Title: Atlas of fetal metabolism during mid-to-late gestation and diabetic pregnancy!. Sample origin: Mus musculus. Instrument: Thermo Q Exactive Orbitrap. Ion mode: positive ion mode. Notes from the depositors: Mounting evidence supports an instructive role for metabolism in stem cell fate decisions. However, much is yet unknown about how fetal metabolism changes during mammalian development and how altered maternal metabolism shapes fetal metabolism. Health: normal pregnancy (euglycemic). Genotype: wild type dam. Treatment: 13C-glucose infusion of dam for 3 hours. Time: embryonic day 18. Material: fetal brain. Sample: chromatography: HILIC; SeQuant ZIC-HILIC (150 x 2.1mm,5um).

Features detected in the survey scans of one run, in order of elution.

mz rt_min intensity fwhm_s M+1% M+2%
319.1652 0.23 5.4e3 34 - -
240.1349 0.29 4.7e3 20 - -
104.0824 0.29 4.6e3 24 - -
171.1197 0.35 8.2e3 47 - -
394.0446 0.35 5.3e3 27 - -
180.1126 0.40 4.2e3 34 - -
154.9897 0.52 1.6e4 21 - -
137.1321 0.52 5.0e3 34 - -
212.0144 0.57 3.4e4 24 - -
212.1780 0.63 5.0e4 24 - -
224.0907 0.63 5.8e3 24 - -
211.0664 0.69 5.0e3 24 - -
134.0808 0.69 4.7e3 51 - -
232.1534 0.74 4.6e3 20 - -
204.1590 0.74 4.4e3 30 - -
220.1768 0.80 5.4e3 41 - -
89.0712 0.80 5.3e3 44 - -
212.1149 0.85 1.8e4 44 - -
427.1524 0.91 5.3e3 27 - -
241.1789 0.91 4.6e3 17 - -
205.1177 0.91 4.6e3 23 - -
234.1153 0.97 5.4e3 33 - -
166.0494 0.97 5.0e3 31 - -
149.0593 0.97 4.9e3 27 - -
258.1522 1.08 5.5e3 40 - -
212.0611 1.13 6.9e4 23 - -
388.1950 1.13 1.6e4 74 - -
171.1850 1.13 1.2e4 58 - -
292.0345 1.13 9.9e3 64 - -
171.1199 1.13 9.8e3 31 - -
196.1173 1.13 9.3e3 23 - -
104.0990 1.13 8.8e3 51 - -
234.0888 1.13 8.6e3 58 - -
262.1232 1.13 8.2e3 31 - -
141.0654 1.13 8.1e3 57 - -
104.0590 1.13 8.0e3 58 - -
126.0523 1.13 7.9e3 20 - -
342.1687 1.13 7.9e3 17 - -
425.1770 1.13 7.5e3 23 - -
137.9834 1.13 7.5e3 44 - -
